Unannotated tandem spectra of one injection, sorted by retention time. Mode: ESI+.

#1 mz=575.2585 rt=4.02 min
peak_list = {113.0404: 8, 119.0886: 9, 165.0337: 7, 223.0956: 7, 224.0618: 9, 231.2279: 7, 232.1418: 9, 242.9145: 8, 251.0820: 8, 261.1098: 22, 262.1065: 11, 288.0809: 8, 293.1682: 8, 337.1023: 100, 337.1873: 7, 338.1084: 32, 339.1216: 7}

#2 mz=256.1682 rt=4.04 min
peak_list = {103.0734: 4, 105.0333: 23, 111.1167: 5, 117.0881: 6, 121.0624: 4, 136.0163: 4, 149.1288: 4, 163.0744: 100, 163.1111: 4, 164.0773: 15, 180.0011: 5, 191.1667: 4, 197.1309: 4, 223.1313: 5, 226.1858: 5, 228.0961: 3, 234.0602: 6, 239.1647: 4, 241.1485: 4}

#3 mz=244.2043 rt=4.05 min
peak_list = {95.0820: 8, 99.0423: 7, 105.0752: 7, 125.1144: 7, 149.0414: 8, 152.0614: 8, 163.1516: 11, 165.1385: 8, 180.1722: 27, 185.1129: 12, 190.0907: 7, 191.1447: 10, 192.9494: 9, 195.9853: 10, 198.1857: 22, 208.1689: 23, 209.1551: 11, 219.1578: 9, 226.1811: 100, 227.1858: 12, 234.1241: 9, 235.1047: 7}

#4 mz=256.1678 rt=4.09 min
peak_list = {105.0333: 14, 117.0895: 10, 163.0753: 100, 164.0789: 17, 239.1257: 6}

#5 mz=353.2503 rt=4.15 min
peak_list = {107.0511: 62, 110.9784: 59, 121.0449: 75, 123.0811: 75, 151.1116: 66, 185.1200: 62, 191.1035: 59, 195.1012: 62, 207.9871: 84, 210.1315: 72, 211.1443: 78, 259.2117: 72, 261.1165: 62, 288.0708: 59, 314.0579: 47, 316.1969: 62, 335.1570: 62, 335.2106: 81, 351.1805: 100, 351.2141: 94}

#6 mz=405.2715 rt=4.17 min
peak_list = {125.0967: 5, 151.0408: 8, 171.0988: 15, 179.9718: 7, 189.1094: 8, 190.1208: 6, 193.1262: 5, 213.1569: 6, 217.1432: 25, 227.1261: 36, 228.1306: 6, 245.1377: 29, 246.1435: 14, 369.2278: 27, 370.2255: 14, 371.2392: 5, 385.2224: 5, 387.2378: 100, 388.2439: 22, 389.2519: 6, 403.2426: 9, 405.2660: 5}

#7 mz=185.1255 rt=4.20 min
peak_list = {97.9650: 68, 97.9788: 79, 136.1231: 93, 139.0333: 71, 139.0802: 68, 145.0084: 100, 146.0565: 68, 155.0721: 86, 156.1423: 64, 159.1114: 68, 163.9399: 100}

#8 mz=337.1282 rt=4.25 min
peak_list = {116.9998: 74, 224.1303: 100, 235.9620: 81, 243.1377: 78, 283.2187: 78, 299.0492: 78, 303.1995: 70, 314.0627: 78, 335.1470: 67, 335.1805: 89}

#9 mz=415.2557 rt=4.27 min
peak_list = {118.0732: 48, 125.0963: 52, 156.1036: 43, 171.1015: 89, 189.1069: 30, 209.0463: 45, 209.1095: 43, 223.1312: 55, 227.1297: 100, 261.1184: 68, 304.8981: 48, 319.1875: 52, 340.2095: 52, 349.0303: 45, 381.2542: 30, 390.8044: 64, 395.2702: 43, 397.2281: 82, 398.2209: 39, 413.2472: 61}

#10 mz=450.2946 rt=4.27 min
peak_list = {97.0990: 7, 121.0624: 7, 125.0955: 8, 135.0095: 7, 171.1037: 10, 175.0344: 7, 179.1431: 7, 189.1102: 7, 216.1073: 8, 227.1289: 50, 239.1180: 7, 245.1382: 100, 246.1412: 17, 263.0830: 7, 293.2226: 7, 329.1060: 8, 340.2571: 9, 397.2243: 19, 398.2257: 11, 415.2319: 62, 416.2309: 16, 446.0678: 8}

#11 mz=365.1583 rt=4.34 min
peak_list = {121.0404: 65, 122.1036: 48, 128.0623: 48, 148.1107: 48, 149.1310: 48, 155.1090: 48, 159.1161: 48, 194.0748: 52, 243.1003: 48, 283.1080: 52, 284.0924: 50, 313.1564: 50, 331.2480: 55, 345.1926: 55, 363.1993: 37, 363.2257: 100}

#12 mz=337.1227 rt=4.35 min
peak_list = {93.0707: 49, 143.0874: 53, 150.9821: 47, 156.0713: 49, 165.1282: 49, 205.0824: 51, 211.0918: 98, 218.0876: 67, 220.1329: 62, 247.1532: 51, 251.1165: 44, 251.9774: 53, 276.0826: 47, 299.2932: 51, 300.2260: 47, 301.0652: 44, 301.2017: 47, 304.0620: 47, 327.1719: 47, 335.1809: 87, 335.2193: 100, 335.2550: 91}

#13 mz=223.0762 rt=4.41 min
peak_list = {109.0953: 28, 116.0642: 24, 118.9952: 24, 125.0966: 23, 126.0546: 32, 143.9880: 24, 146.0710: 31, 153.0265: 24, 153.0585: 29, 162.9792: 24, 171.0182: 26, 178.9662: 45, 183.0725: 23, 184.1001: 26, 189.0288: 24, 191.0053: 59, 193.1125: 36, 196.9782: 38, 207.0302: 100, 209.0147: 95, 210.0124: 24, 221.0959: 31}

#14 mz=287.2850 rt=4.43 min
peak_list = {111.0810: 4, 113.0627: 4, 147.1228: 4, 155.1032: 4, 158.1172: 4, 169.0938: 4, 203.0279: 4, 211.9655: 4, 226.0511: 5, 226.1797: 4, 226.2161: 100, 227.0207: 4, 227.1315: 7, 227.2215: 21, 228.2201: 6, 244.1338: 4, 255.9124: 4, 264.0869: 4, 270.2421: 32, 271.2439: 7, 272.2498: 4, 285.2813: 12}

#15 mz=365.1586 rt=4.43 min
peak_list = {102.0545: 54, 147.0842: 59, 152.0638: 51, 155.1116: 59, 203.9808: 49, 208.0902: 69, 238.9214: 54, 243.0929: 46, 276.0113: 51, 285.1693: 49, 306.1700: 51, 331.0782: 49, 335.1241: 59, 349.1566: 51, 363.2147: 100}

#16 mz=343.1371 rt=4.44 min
peak_list = {105.0336: 36, 107.0923: 19, 110.0004: 11, 125.0231: 13, 153.0179: 59, 163.0298: 14, 163.0751: 100, 164.0785: 22, 181.0123: 24, 183.1059: 14, 185.1184: 12, 250.1787: 14, 271.0562: 13, 278.1292: 19, 284.0659: 14, 285.0749: 15, 293.2058: 18, 311.2157: 12, 313.0642: 26, 324.2209: 17, 328.0948: 17, 329.0948: 12}

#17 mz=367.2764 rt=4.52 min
peak_list = {173.0856: 7, 191.9813: 9, 236.9312: 7, 253.1402: 7, 288.1079: 10, 305.2455: 7, 312.1513: 8, 319.1699: 7, 319.8060: 7, 321.2120: 8, 365.1366: 100}

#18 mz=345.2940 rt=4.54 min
peak_list = {105.0322: 5, 163.0751: 12, 226.2157: 100, 227.2192: 12, 311.2245: 4}

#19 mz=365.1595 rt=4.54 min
peak_list = {147.0480: 45, 159.1162: 40, 170.0802: 40, 179.0021: 49, 195.0788: 43, 293.2226: 43, 307.0786: 45, 333.1942: 45, 345.6880: 53, 348.2453: 100, 349.2605: 36, 363.1813: 40, 363.2382: 77}

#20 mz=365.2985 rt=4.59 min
peak_list = {126.0512: 56, 127.0520: 9, 131.0882: 10, 227.1435: 11, 240.2340: 10, 243.1005: 13, 249.1357: 8, 262.2136: 96, 263.2166: 21, 264.2161: 8, 273.0236: 8, 307.1902: 8, 307.2711: 100, 308.2753: 25, 309.2845: 8, 310.3203: 8, 321.0623: 10, 321.2877: 31, 345.1685: 9, 362.2689: 8, 362.7685: 8, 363.2384: 8}

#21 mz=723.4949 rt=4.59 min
peak_list = {101.0568: 9, 126.0512: 9, 146.0973: 8, 151.0847: 8, 163.1110: 9, 191.1062: 8, 240.2314: 40, 241.0805: 8, 307.2721: 12, 308.2888: 14, 323.2687: 26, 325.2832: 8, 349.3127: 8, 365.1353: 15, 365.2792: 100, 366.2784: 35, 382.2550: 8, 506.5674: 9, 533.9048: 9, 541.3933: 8, 578.6299: 8, 721.3774: 8}

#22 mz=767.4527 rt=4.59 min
peak_list = {131.0836: 4, 133.0875: 4, 153.0583: 3, 159.0837: 3, 240.1214: 3, 240.2348: 20, 241.2357: 5, 243.1439: 3, 288.1450: 5, 307.2216: 3, 307.2715: 19, 308.2730: 6, 343.2938: 4, 348.6850: 4, 355.2608: 4, 365.1362: 8, 365.2763: 100, 366.2812: 35, 367.2823: 7, 368.2915: 4, 399.2528: 8, 723.5417: 4}

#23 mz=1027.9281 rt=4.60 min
peak_list = {194.1165: 4, 240.2325: 100, 241.2351: 23, 242.2373: 5, 343.2943: 12, 344.2927: 5, 365.2771: 9, 366.2835: 7, 685.5808: 69, 686.5857: 50, 687.5921: 10, 863.4927: 3}

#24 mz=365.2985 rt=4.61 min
peak_list = {95.0858: 13, 105.0324: 12, 126.0526: 8, 165.1614: 11, 183.1720: 7, 240.2311: 86, 241.2420: 19, 262.1808: 13, 262.2145: 38, 263.2064: 9, 264.2165: 9, 296.1920: 10, 307.2715: 100, 308.2741: 19, 354.1562: 9, 354.2498: 11, 362.2666: 10, 362.7661: 39, 363.2432: 11, 363.2753: 28, 363.7805: 9}

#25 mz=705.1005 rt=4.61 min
peak_list = {161.1112: 3, 240.2309: 9, 241.2314: 4, 262.2135: 12, 299.3000: 3, 307.2734: 11, 365.1327: 4, 365.2769: 100, 366.2826: 20, 381.2535: 4}

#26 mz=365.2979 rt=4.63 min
peak_list = {109.0474: 14, 126.0517: 43, 154.9780: 17, 165.0669: 14, 189.9399: 14, 222.0486: 16, 237.1362: 15, 240.2312: 100, 241.2379: 25, 291.1395: 15, 293.1308: 15, 294.8489: 14, 305.2142: 19, 307.2736: 24, 308.2801: 15, 327.0930: 18, 340.2242: 15, 347.3165: 26, 349.2483: 15, 362.7723: 14, 363.2458: 17, 363.2762: 15}

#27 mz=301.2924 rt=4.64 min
peak_list = {240.2321: 100, 241.2352: 16}

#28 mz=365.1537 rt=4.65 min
peak_list = {121.1105: 55, 145.0634: 50, 147.0551: 50, 157.0988: 55, 161.0961: 50, 161.1314: 55, 165.0669: 79, 207.0991: 45, 209.0262: 50, 213.1162: 48, 229.0923: 64, 237.9942: 55, 253.9854: 45, 262.2178: 48, 267.1229: 59, 285.1962: 57, 311.1965: 57, 322.2246: 45, 349.2158: 31, 350.2220: 100, 363.1823: 48, 363.2279: 67}

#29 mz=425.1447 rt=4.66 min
peak_list = {105.0732: 31, 125.0542: 35, 137.0943: 37, 141.0897: 34, 175.0239: 37, 265.9998: 35, 267.2074: 42, 275.0378: 37, 275.0740: 34, 310.0858: 31, 321.1727: 32, 323.9829: 34, 331.2086: 39, 333.1653: 34, 337.2019: 32, 341.8397: 40, 386.0751: 31, 395.0699: 65, 396.0782: 65, 410.0983: 100, 423.2432: 31}

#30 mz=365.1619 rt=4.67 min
peak_list = {117.0730: 69, 142.1165: 54, 147.0529: 57, 165.0729: 77, 170.0777: 54, 177.0895: 60, 189.1051: 54, 205.1894: 69, 209.0492: 57, 209.0780: 54, 218.9517: 54, 241.1515: 60, 243.0881: 63, 243.9661: 54, 266.0614: 66, 267.1652: 66, 275.2060: 100, 347.1942: 60, 351.2104: 60}

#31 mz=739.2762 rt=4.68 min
peak_list = {153.0928: 11, 177.0921: 8, 252.1322: 9, 308.1423: 8, 317.2042: 10, 335.1789: 14, 335.2216: 71, 337.1041: 100, 337.2202: 15, 338.1089: 25, 342.2128: 11, 371.0783: 9, 382.2174: 9, 395.0687: 23, 396.0794: 9, 425.1228: 75, 426.1250: 27, 427.1313: 15, 479.1039: 10, 492.2614: 10, 605.3790: 9, 635.3207: 9}

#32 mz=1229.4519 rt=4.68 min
peak_list = {117.0708: 5, 132.0871: 6, 297.1715: 5, 305.0927: 5, 337.1070: 6, 395.0708: 23, 396.0774: 8, 410.0988: 41, 411.1041: 7, 425.1199: 100, 426.1231: 25, 427.1245: 9, 443.1252: 6, 635.1854: 5, 747.4182: 5, 763.5056: 6, 771.2049: 5, 827.2484: 55, 828.2580: 40, 829.2640: 9, 830.2583: 7, 901.8550: 5}

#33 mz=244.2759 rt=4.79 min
peak_list = {141.0636: 74, 167.1038: 71, 175.0475: 71, 183.1004: 100, 189.0367: 68, 191.1831: 59, 217.1285: 62, 226.0481: 71, 227.2012: 44, 228.2020: 68, 237.0932: 71}

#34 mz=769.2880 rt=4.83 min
peak_list = {269.0208: 7, 321.1194: 6, 334.8695: 6, 335.2192: 17, 336.2258: 8, 337.1040: 100, 338.1096: 19, 339.1100: 16, 341.2074: 8, 425.0852: 24, 433.2537: 6, 455.1316: 60, 456.1372: 26, 477.7994: 6, 506.2813: 6, 513.3175: 7, 568.5310: 6, 583.0719: 6, 596.9266: 6, 680.6776: 6, 759.2487: 6, 767.4828: 6}

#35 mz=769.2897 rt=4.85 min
peak_list = {205.0955: 5, 333.2089: 5, 334.1495: 6, 335.2199: 57, 336.1331: 5, 336.2184: 23, 337.1052: 100, 337.2007: 7, 337.2262: 6, 338.1080: 22, 339.1120: 5, 341.1417: 5, 341.2039: 12, 397.0955: 5, 425.0873: 14, 455.1324: 42, 456.1348: 16, 480.0009: 5, 611.1356: 5, 677.6569: 5, 693.0525: 5, 732.2175: 5}

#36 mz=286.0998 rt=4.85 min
peak_list = {109.0640: 61, 111.1167: 50, 113.0595: 68, 118.9824: 55, 125.1321: 55, 136.1184: 63, 149.1312: 55, 181.1553: 61, 183.1785: 71, 207.0105: 68, 224.0050: 58, 242.2457: 58, 244.2675: 58, 245.1258: 55, 248.0230: 53, 261.9235: 55, 266.0432: 100, 266.1166: 61, 267.0611: 68, 268.2654: 55, 270.0359: 58, 272.0751: 58}

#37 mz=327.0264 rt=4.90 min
peak_list = {98.9841: 100, 99.1156: 4, 99.9884: 5, 103.0795: 4, 111.1209: 7, 137.1270: 4, 139.0169: 5, 159.1365: 5, 174.9924: 40, 176.0039: 5, 176.9888: 8, 186.1017: 4, 249.1798: 4, 251.0016: 10, 252.0250: 4, 284.2939: 4, 285.2784: 26, 293.2162: 6, 302.0583: 4, 303.2821: 10, 308.1983: 4, 311.2248: 12}

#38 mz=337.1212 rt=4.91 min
peak_list = {125.0610: 49, 165.9725: 49, 257.2437: 54, 319.2054: 39, 320.2096: 34, 334.3019: 39, 335.2199: 100}

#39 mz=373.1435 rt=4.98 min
peak_list = {75.1059: 51, 113.0384: 70, 121.0690: 51, 127.0408: 100, 133.0646: 49, 136.0465: 58, 140.0096: 53, 183.0265: 93, 190.9991: 51, 211.0198: 53, 216.0812: 81, 238.0925: 51, 283.0616: 95, 285.0370: 51, 299.0483: 49, 300.0646: 77, 315.0800: 53, 317.1168: 51, 339.0886: 53, 358.0955: 72, 359.1087: 53, 371.2148: 91}

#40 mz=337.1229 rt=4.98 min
peak_list = {163.1455: 77, 213.1280: 73, 213.1860: 73, 217.8647: 73, 225.1465: 81, 295.0334: 85, 300.2056: 88, 311.1266: 88, 335.2254: 100}

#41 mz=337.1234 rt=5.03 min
peak_list = {109.9817: 66, 119.0844: 51, 139.0523: 49, 147.9199: 46, 155.1044: 100, 182.9635: 51, 201.0669: 46, 232.2057: 46, 267.1525: 49, 272.0852: 49, 275.0810: 61, 278.1728: 46, 281.1751: 59, 287.0766: 51, 294.1703: 49, 317.2233: 71, 335.1826: 37, 335.2270: 56, 335.2957: 49}

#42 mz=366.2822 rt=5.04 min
peak_list = {105.0305: 34, 139.0358: 29, 147.0578: 25, 149.0659: 29, 165.0657: 32, 243.0992: 42, 254.1760: 32, 290.1061: 34, 303.2085: 22, 306.1079: 32, 332.2265: 40, 348.2494: 100, 349.2181: 31}

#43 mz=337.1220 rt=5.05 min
peak_list = {123.1121: 43, 161.9605: 43, 172.0203: 48, 218.9962: 45, 258.0737: 45, 260.1026: 52, 271.2005: 43, 273.1061: 48, 274.1312: 64, 335.2159: 100}

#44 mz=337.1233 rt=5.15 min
peak_list = {99.0552: 28, 107.0882: 48, 116.1091: 40, 141.1134: 44, 203.1158: 40, 229.1557: 44, 335.2204: 100}

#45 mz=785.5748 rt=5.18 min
peak_list = {211.2046: 3, 268.2636: 100, 269.2670: 14, 371.3277: 74, 372.3302: 24, 373.3314: 3}

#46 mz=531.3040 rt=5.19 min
peak_list = {111.0428: 4, 119.0850: 100, 120.0883: 12, 133.0645: 11, 134.0674: 3, 135.0798: 4, 217.1194: 4, 243.1001: 5, 247.1310: 4, 261.1134: 4, 263.1270: 16, 264.1252: 4, 307.1157: 6, 397.2008: 10, 398.2041: 3, 411.1807: 6, 412.1855: 3}

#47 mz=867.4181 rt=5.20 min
peak_list = {147.0745: 3, 246.1571: 3, 268.2633: 4, 269.2815: 5, 319.0099: 3, 340.3231: 3, 393.3098: 7, 409.2819: 4, 412.2396: 3, 438.2126: 3, 453.1682: 100, 453.2240: 5, 454.1695: 25, 455.1671: 13, 456.3100: 3, 539.7963: 4, 767.7355: 3, 798.4619: 4}

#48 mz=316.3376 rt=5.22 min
peak_list = {105.0304: 15, 105.0722: 13, 106.0844: 13, 119.0908: 14, 121.1083: 17, 149.0581: 100, 150.0601: 17, 155.1810: 14, 177.0948: 13, 181.1311: 13, 225.0449: 16, 229.1119: 12, 233.2274: 14, 247.1345: 13, 252.2079: 14, 263.0734: 13, 277.0891: 15, 279.2311: 15, 280.2720: 14, 283.2354: 14, 296.2331: 15, 298.2932: 14}

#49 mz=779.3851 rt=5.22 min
peak_list = {126.0410: 8, 145.0658: 6, 183.1435: 6, 229.1285: 6, 268.2727: 4, 278.1591: 7, 280.0823: 6, 322.1925: 7, 365.1358: 6, 371.3310: 10, 415.2221: 7, 416.2217: 4, 437.1932: 100, 438.2003: 31, 439.1939: 17, 534.3275: 6, 555.6253: 8, 575.3060: 8, 622.8442: 7, 762.3028: 7}

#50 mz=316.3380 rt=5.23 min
peak_list = {92.0551: 15, 105.0304: 27, 106.0857: 24, 138.0808: 16, 144.0857: 17, 149.0594: 100, 150.0601: 14, 188.8619: 17, 231.0617: 15, 278.1791: 14, 279.2356: 15, 286.1944: 17, 314.3349: 13}

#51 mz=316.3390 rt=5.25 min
peak_list = {105.0314: 10, 105.0712: 15, 106.0346: 14, 111.1125: 10, 118.9780: 12, 149.0600: 100, 150.0610: 14, 162.1375: 11, 181.1045: 11, 199.1010: 12, 202.0857: 13, 237.0873: 10, 255.2038: 12, 257.2628: 11, 264.2454: 11, 268.2583: 11}

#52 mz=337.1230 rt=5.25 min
peak_list = {129.0679: 29, 135.0415: 16, 179.0741: 29, 259.1637: 29, 283.2021: 24, 291.9577: 23, 294.9514: 26, 297.0551: 24, 331.0965: 22, 332.0776: 22, 335.2178: 100}

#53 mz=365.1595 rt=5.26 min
peak_list = {105.0304: 45, 137.0990: 55, 145.0635: 50, 159.9953: 43, 160.9877: 45, 201.1316: 48, 226.1470: 57, 275.2017: 100, 301.9443: 45, 311.1196: 48, 317.1770: 45, 317.2159: 43, 363.1568: 68, 363.2159: 55, 363.2447: 80}

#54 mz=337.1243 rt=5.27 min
peak_list = {137.0966: 16, 149.0948: 18, 151.0921: 16, 164.1104: 22, 175.1502: 16, 184.0918: 22, 189.9892: 22, 195.1039: 18, 198.0587: 22, 201.1061: 17, 209.1873: 20, 211.0663: 20, 221.1105: 20, 257.1447: 19, 259.1732: 20, 312.1759: 18, 313.0547: 21, 317.2167: 16, 329.1349: 16, 335.1708: 14, 335.2184: 100}

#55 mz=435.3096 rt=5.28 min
peak_list = {92.0608: 37, 119.0873: 56, 120.0874: 38, 121.0413: 67, 133.0990: 62, 137.0641: 38, 155.0423: 46, 155.0943: 46, 201.0356: 42, 221.1164: 42, 235.9742: 38, 251.9522: 38, 284.1697: 46, 297.2434: 48, 303.1199: 42, 360.2548: 38, 398.2246: 38, 415.2932: 38, 416.2276: 48, 417.2828: 100, 419.3261: 38, 432.2899: 46}

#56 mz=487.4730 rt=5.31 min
peak_list = {226.2148: 5, 227.2008: 4, 243.0939: 4, 244.2271: 100, 245.2294: 13, 266.2114: 13}

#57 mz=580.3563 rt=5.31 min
peak_list = {96.0460: 6, 133.0898: 7, 160.9952: 6, 170.9942: 6, 174.0285: 6, 185.8630: 7, 219.0960: 6, 244.2271: 11, 266.2069: 10, 269.1577: 6, 280.0957: 6, 294.1393: 6, 335.2189: 37, 337.1038: 100, 337.2331: 9, 338.1100: 27, 339.1105: 7, 340.1070: 6, 499.1313: 6, 515.2768: 6, 545.3834: 6, 555.9724: 6}

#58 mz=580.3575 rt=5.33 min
peak_list = {110.0963: 4, 127.0408: 4, 131.0882: 5, 138.1018: 4, 143.1016: 5, 153.0510: 5, 154.0710: 4, 178.0990: 6, 216.0344: 4, 239.1858: 5, 283.1820: 4, 291.1938: 4, 316.1615: 4, 335.2195: 23, 336.2163: 4, 337.1050: 100, 338.1075: 22, 339.1054: 8, 415.0988: 4, 516.3378: 5, 536.3765: 6, 562.2388: 4}

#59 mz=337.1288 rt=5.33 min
peak_list = {215.9993: 26, 236.1423: 29, 277.2911: 28, 299.2108: 32, 314.1743: 28, 335.2198: 100}

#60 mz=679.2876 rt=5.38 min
peak_list = {95.0451: 4, 107.0366: 4, 157.1237: 4, 169.0834: 4, 177.1131: 4, 200.0754: 4, 227.0475: 4, 227.1254: 7, 240.1459: 4, 269.0270: 4, 277.1717: 4, 337.1050: 49, 338.1085: 7, 343.0278: 4, 362.1929: 4, 363.1791: 4, 365.1346: 100, 366.1401: 15, 441.9244: 5, 514.2343: 4, 521.0918: 4, 638.3555: 4}

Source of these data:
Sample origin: Homo sapiens
MS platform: maXis
Material: skin swab
Title: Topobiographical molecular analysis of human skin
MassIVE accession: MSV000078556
